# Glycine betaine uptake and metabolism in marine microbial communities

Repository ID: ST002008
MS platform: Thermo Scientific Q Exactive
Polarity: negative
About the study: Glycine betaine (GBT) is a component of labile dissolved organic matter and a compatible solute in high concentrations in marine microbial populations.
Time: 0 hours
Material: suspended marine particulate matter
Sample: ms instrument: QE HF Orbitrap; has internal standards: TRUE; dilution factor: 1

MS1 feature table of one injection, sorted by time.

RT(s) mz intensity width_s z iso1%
576 100.0393 4.5e4 9 - -
577 144.8687 4.7e5 10 - -
577 148.8627 1.6e5 10 - -
577 96.9763 1.2e5 15 - -
577 286.9120 1.2e5 5 - -
578 134.8825 4.5e5 8 - -
578 60.9778 1.4e5 7 - -
578 74.9607 1.4e5 8 - -
578 224.9714 1.1e5 4 - -
579 92.9587 1.8e5 10 - -
579 268.8011 1.3e5 4 - -
579 211.9763 1.1e5 6 - -
579 132.8991 8.7e4 12 - -
580 136.8906 6.5e5 9 - -
580 208.9342 2.9e5 8 - -
580 159.9046 2.1e5 4 - -
580 187.0610 2.0e5 14 - -
580 61.0030 1.9e5 6 - -
580 162.8417 1.6e5 5 - -
580 164.8387 1.5e5 6 - -
580 215.0323 1.3e5 5 - -
580 152.8827 8.5e4 8 - -
580 137.8907 7.8e4 6 - -
581 168.8354 7.7e5 8 - -
581 169.8331 7.2e5 6 - -
581 167.8359 6.5e5 7 - -
581 172.8293 5.9e5 8 - -
581 171.8305 3.5e5 7 - -
581 174.8279 2.6e5 7 - -
581 60.9787 2.0e5 14 - -
581 176.8253 1.2e5 5 - -
582 112.9981 3.2e5 86 - -
582 227.8999 1.9e5 22 - -
583 117.0182 1.3e5 14 - -
584 65.0133 6.0e5 6 - -
584 123.9009 3.7e5 42 - -
584 111.0552 2.8e5 14 - -
584 150.0664 2.0e5 14 - -
584 124.0506 1.8e5 6 - -
584 72.0079 1.6e5 16 - -
584 189.0774 1.5e5 5 - -
584 114.0549 1.0e5 9 - -
584 210.0590 1.0e5 6 - -
585 87.0439 4.5e5 76 - -
585 346.8717 3.4e5 22 - -
585 61.0358 3.2e5 25 - -
585 348.8695 2.5e5 11 - -
585 114.9350 2.5e5 4 - -
585 100.0392 1.1e5 12 - -
586 166.0535 5.8e5 72 - -
586 61.0174 4.4e5 5 - -
586 143.1067 2.6e5 31 - -
587 61.0039 3.6e5 14 - -
587 89.0232 1.2e5 30 - -
588 88.0028 2.0e5 44 - -
588 293.1759 1.2e5 11 - -
589 255.2330 4.8e5 115 - -
589 61.0266 2.7e5 24 - -
589 162.0664 9.2e4 11 - -
590 283.2643 3.8e5 96 - -
590 114.0185 1.7e5 17 - -
591 246.9298 2.0e5 39 - -
592 61.0269 3.4e5 40 - -
592 61.9983 3.0e5 12 - -
593 253.0929 2.1e5 9 - -
593 191.0558 1.2e5 16 - -
593 210.0589 1.1e5 7 - -
594 162.9591 1.6e5 30 - -
596 293.1759 1.5e5 21 - -
596 157.0113 1.2e5 8 - -
597 60.9666 9.0e5 7 - -
597 129.0182 8.8e5 13 - -
597 85.0282 3.0e5 18 - -
598 76.9901 1.4e5 19 - -
599 101.0232 1.5e5 22 - -
599 112.9845 1.2e5 10 - -
600 203.0921 2.4e5 13 - -
600 116.9333 1.4e5 44 - -
601 157.0051 1.5e5 8 - -
601 228.9317 1.1e5 12 - -
601 117.0182 1.1e5 20 - -
602 121.0508 4.5e5 12 - -
602 210.0589 2.4e5 16 - -
602 95.0239 2.3e5 10 - -
602 146.0714 2.2e5 19 - -
602 97.0395 1.6e5 19 - -
602 102.0548 1.5e5 50 - -
602 60.9745 1.4e5 6 - -
602 144.0556 1.4e5 5 - -
603 78.9176 3.0e5 9 - -
603 108.0191 1.9e5 16 - -
603 125.8988 1.5e5 25 - -
603 60.9577 1.5e5 7 - -
603 177.0773 1.4e5 17 - -
603 92.0494 1.6e5 43 - -
603 96.0555 1.2e5 9 - -
604 87.0188 1.8e5 54 - -
604 167.0567 1.3e5 17 - -
605 60.8695 7.9e5 13 - -
606 180.9573 3.4e5 13 - -
606 129.0910 1.8e5 44 - -
607 115.0753 4.5e5 337 - -
607 110.0348 2.0e5 6 - -
607 280.9054 1.3e5 7 - -
607 201.0773 1.2e5 6 - -
607 210.0780 1.2e5 11 - -
607 238.9484 9.9e4 9 - -
608 61.0012 6.7e5 10 - -
608 227.8980 2.1e5 34 - -
608 215.0737 2.1e5 53 - -
608 172.9761 7.4e4 7 - -
609 205.1592 1.8e5 20 - -
609 164.0342 1.2e5 14 - -
609 225.0889 9.4e4 10 - -
610 61.0173 6.8e5 5 - -
611 173.0812 5.8e5 11 - -
611 60.9775 2.2e5 19 - -
611 346.8719 1.9e5 34 - -
611 61.0058 1.8e5 7 - -
612 76.9901 1.7e5 15 - -
612 103.9978 9.2e4 6 - -
613 237.1243 2.2e5 28 - -
613 222.9146 1.2e5 20 - -
614 89.0231 1.0e5 5 - -
614 63.9994 1.9e5 6 - -
614 171.1382 1.8e5 72 - -
615 163.0616 4.0e5 14 - -
615 99.0188 2.6e5 4 - -
615 107.0239 2.3e5 18 - -
615 198.0779 1.9e5 19 - -
615 173.0457 1.0e5 5 - -
616 75.9934 1.4e5 26 - -
617 141.0004 9.8e4 19 - -
618 118.0399 4.1e5 9 - -
618 214.0806 2.5e5 15 - -
618 103.9977 1.5e5 21 - -
620 157.1225 3.6e5 50 - -
620 61.0358 3.3e5 26 - -
621 101.0596 3.5e5 117 - -
622 72.9919 1.4e5 28 - -
622 125.8990 1.3e5 13 - -
623 217.0480 1.2e5 13 - -
623 60.9735 1.8e5 8 - -
624 79.9561 1.7e5 14 - -
624 271.0039 1.7e5 8 - -
624 88.0028 1.5e5 9 - -
625 126.0020 3.0e5 17 - -
626 60.8695 6.1e5 7 - -
626 199.1698 1.1e5 11 - -
627 201.0770 1.6e5 19 - -
628 100.0028 1.5e5 19 - -
628 293.1759 1.4e5 12 - -
628 166.0615 1.4e5 10 - -
628 85.0283 1.4e5 14 - -
628 112.9845 1.1e5 8 - -
629 181.0710 7.5e5 13 - -
629 172.0621 4.0e5 13 - -
629 116.0243 3.0e5 11 - -
629 119.0603 2.0e5 9 - -
629 125.0097 1.5e5 12 - -
630 171.0667 8.9e5 4 - -
630 120.0556 8.8e5 7 - -
630 148.0506 8.7e5 9 - -
630 105.0446 8.2e5 7 - -
630 159.0667 8.1e5 8 - -
630 92.0242 8.0e5 13 - -
630 134.0349 7.4e5 8 - -
630 133.0509 7.1e5 12 - -
630 90.0085 6.8e5 7 - -
630 163.0616 6.7e5 15 - -
630 186.0779 6.5e5 6 - -
630 136.0505 6.4e5 24 - -
630 122.0347 6.2e5 4 - -
630 162.0664 5.5e5 9 - -
630 123.0553 5.3e5 16 - -
630 147.0666 5.1e5 10 - -
630 189.0774 5.1e5 7 - -
630 175.0617 5.1e5 4 - -
630 150.0663 5.0e5 21 - -
630 107.0239 5.0e5 10 - -
630 177.0774 4.5e5 12 - -
630 146.0714 3.8e5 7 - -
630 187.0616 3.4e5 11 - -
630 93.0082 3.3e5 12 - -
630 213.0889 3.1e5 9 - -
630 173.0459 3.1e5 7 - -
630 190.0728 3.0e5 8 - -
630 160.0508 3.0e5 9 - -
630 133.0396 2.9e5 9 - -
630 210.0781 2.9e5 8 - -
630 216.0886 2.8e5 13 - -
630 225.0890 2.7e5 10 - -
630 96.0555 2.5e5 12 - -
630 202.0728 2.4e5 36 - -
630 108.0555 2.4e5 11 - -
630 174.0665 2.3e5 8 - -
630 119.0239 2.3e5 8 - -
630 184.0620 2.3e5 9 - -
630 203.0929 2.3e5 15 - -
630 156.0559 2.3e5 9 - -
630 228.0889 2.0e5 10 - -
630 200.0938 1.9e5 7 - -
630 191.0933 1.8e5 10 - -
630 230.1043 1.7e5 8 - -
630 188.0572 1.6e5 8 - -
630 239.1057 1.5e5 7 - -
630 158.0712 1.5e5 7 - -
630 241.0841 1.1e5 8 - -
630 89.0235 1.1e5 8 - -
631 198.0779 3.3e5 10 - -
631 149.0458 2.6e5 23 - -
631 160.0617 1.5e5 15 - -
631 100.0392 1.2e5 45 - -
633 82.0286 6.8e5 5 - -
633 122.0347 4.4e5 10 - -
633 65.9971 3.3e5 14 - -
633 137.0347 2.5e5 14 - -
633 111.0188 2.0e5 11 - -
633 134.0713 2.0e5 10 - -
633 185.0825 2.0e5 9 - -
633 125.0345 1.9e5 19 - -
633 72.0079 1.9e5 33 - -
633 96.0079 1.6e5 8 - -
633 152.0456 1.4e5 12 - -
633 275.0753 1.1e5 10 - -
634 289.0696 1.4e5 11 - -
636 75.9934 1.5e5 7 - -
636 125.8989 1.1e5 12 - -
637 165.0397 1.6e5 10 - -
638 61.0037 8.2e5 7 - -
638 61.0266 3.0e5 14 - -
638 116.9333 1.4e5 34 - -
639 61.0359 3.0e5 12 - -
640 60.8695 6.6e5 12 - -
640 124.0505 3.5e5 28 - -
640 138.0662 3.2e5 19 - -
640 60.9675 2.2e5 9 - -
641 78.9176 1.9e5 31 - -
642 194.9052 3.4e5 17 - -
642 108.0191 3.0e5 7 - -
642 110.0347 3.0e5 8 - -
642 108.0555 1.5e5 8 - -
643 103.9978 1.4e5 6 - -
644 101.0232 1.4e5 29 - -
644 120.0555 7.9e5 6 - -
644 171.0667 7.0e5 7 - -
644 133.0508 5.9e5 8 - -
644 130.0400 5.6e5 8 - -
644 96.9762 5.1e5 17 - -
644 208.9341 2.0e5 14 - -
644 204.0886 2.0e5 8 - -
644 345.1306 1.7e5 10 - -
644 239.1055 1.5e5 13 - -
644 155.9460 1.2e5 8 - -
645 95.9789 6.0e5 21 - -
645 173.9566 3.7e5 10 - -
645 174.9538 2.8e5 9 - -
645 232.9244 2.3e5 10 - -
645 147.0291 1.0e5 4 - -
646 116.9274 6.1e5 108 - -
646 339.9042 3.2e5 24 - -
646 61.9981 2.5e5 7 - -
646 63.9994 1.6e5 17 - -
646 194.9393 1.2e5 9 - -
647 134.9595 1.7e5 28 - -
647 293.1759 1.5e5 10 - -
648 61.0270 3.2e5 25 - -
649 96.0555 1.4e5 6 - -
649 125.8987 9.2e4 9 - -
650 114.9351 2.3e5 13 - -
650 76.9901 1.9e5 23 - -
650 404.5588 1.5e5 7 - -
651 122.0317 3.7e5 12 - -
651 102.0548 1.9e5 37 - -
652 75.9934 1.6e5 17 - -
652 96.0079 1.2e5 6 - -
653 60.9566 3.3e5 80 - -
653 132.9833 2.4e5 69 - -
653 254.6976 1.9e5 8 - -
654 162.9592 1.5e5 24 - -
654 100.0029 8.9e4 5 - -
655 146.0713 1.5e5 10 - -
655 89.0231 1.2e5 17 - -
656 61.0359 2.9e5 21 - -
657 92.0242 7.0e5 8 - -
657 148.0506 6.4e5 8 - -
657 122.0348 5.1e5 7 - -
657 173.0823 2.3e5 10 - -
659 88.0027 1.5e5 26 - -
661 172.9761 1.4e5 16 - -
662 61.0054 1.6e5 8 - -
662 238.9482 1.3e5 13 - -
663 103.9977 1.5e5 17 - -
663 222.9145 1.5e5 9 - -
663 85.0283 1.3e5 10 - -
665 227.8989 1.9e5 8 - -
665 346.8719 1.4e5 8 - -
665 125.8987 1.1e5 20 - -
668 91.0580 3.4e5 13 - -
668 188.9537 9.7e4 13 - -
669 88.0391 1.5e5 25 - -
670 61.0166 7.8e5 13 - -
672 210.0780 1.8e5 14 - -
672 135.9441 1.3e5 21 - -
674 101.0232 1.9e5 12 - -
675 111.0552 9.2e5 4 - -
675 130.0399 9.1e5 4 - -
675 186.0778 9.1e5 4 - -
675 159.0666 9.0e5 4 - -
675 134.0349 9.0e5 8 - -
675 133.0508 8.4e5 4 - -
675 121.0508 8.3e5 4 - -
675 124.0505 8.2e5 5 - -
675 123.0552 8.1e5 4 - -
675 81.0445 8.0e5 4 - -
675 107.0239 7.8e5 6 - -
675 65.9972 7.8e5 5 - -
675 108.0191 7.8e5 8 - -
675 138.0662 7.7e5 6 - -
675 175.0615 7.6e5 6 - -
675 171.0667 7.1e5 5 - -
675 147.0666 6.7e5 5 - -
675 118.0399 6.6e5 9 - -
675 86.0235 5.5e5 20 - -
675 162.0663 5.3e5 5 - -
675 98.0235 5.0e5 10 - -
675 189.0774 4.8e5 6 - -
675 99.0188 4.8e5 5 - -
675 202.0728 4.8e5 9 - -
675 125.0345 4.8e5 6 - -
675 90.0085 4.7e5 8 - -
675 173.0823 4.7e5 7 - -
675 97.0395 4.7e5 5 - -
675 172.0620 4.6e5 10 - -
675 198.0780 4.5e5 7 - -
675 177.0773 4.2e5 5 - -
675 93.0081 4.0e5 7 - -
675 111.0187 3.8e5 8 - -
675 134.0713 3.7e5 9 - -
675 190.0727 3.6e5 11 - -
675 146.0714 3.6e5 8 - -
675 137.0346 3.5e5 7 - -
675 144.0557 3.5e5 9 - -
675 114.0185 3.4e5 5 - -
675 96.0555 3.3e5 11 - -
675 187.0615 3.2e5 12 - -
675 161.0823 3.1e5 13 - -
675 166.0613 2.7e5 9 - -
675 216.0886 2.6e5 18 - -
675 133.0396 2.6e5 8 - -
675 191.0560 2.3e5 7 - -
675 119.0239 2.2e5 8 - -
675 135.0665 2.1e5 7 - -
675 72.9919 1.9e5 20 - -
675 80.9155 1.8e5 67 - -
675 155.0583 7.6e5 17 - -
675 60.9569 2.9e5 18 - -
675 63.9994 1.7e5 20 - -
676 171.1382 1.5e5 36 - -
676 116.9333 9.2e4 5 - -
677 227.8950 2.3e5 48 - -
677 213.0725 1.3e5 9 - -
678 312.1301 4.0e5 10 - -
678 129.0910 1.5e5 96 - -
678 250.1292 1.2e5 7 - -
679 61.0068 1.5e5 10 - -
680 61.0267 3.2e5 30 - -
680 61.0368 1.9e5 15 - -
680 61.9910 1.4e5 8 - -
681 243.0986 2.2e5 16 - -
681 177.0405 1.2e5 13 - -
682 181.0136 1.9e5 17 - -
683 115.0389 2.3e5 35 - -
685 61.0034 4.2e5 23 - -
685 173.0823 1.8e5 11 - -
686 246.9298 1.8e5 67 - -
686 61.0100 1.4e5 15 - -
686 280.9054 1.4e5 42 - -
686 89.0232 1.4e5 9 - -
686 237.1241 1.3e5 35 - -
686 145.0609 2.5e5 14 - -
686 280.1040 2.0e5 11 - -
687 96.9588 1.2e5 9 - -
687 188.9537 1.1e5 13 - -
688 60.8695 5.1e5 8 - -
688 92.0494 1.5e5 28 - -
689 331.1149 3.8e5 11 - -
691 60.9568 3.4e5 25 - -
691 287.1252 1.3e5 5 - -
693 61.0173 4.7e5 7 - -
693 238.9483 1.5e5 9 - -
694 60.9667 8.5e5 17 - -
694 227.8935 2.1e5 18 - -
694 210.0589 1.7e5 23 - -
695 284.2680 7.9e4 11 - -
695 105.0446 4.5e5 13 - -
695 90.0085 3.3e5 6 - -
695 93.0082 2.3e5 9 - -
695 160.0508 1.8e5 6 - -
695 144.0557 1.6e5 9 - -
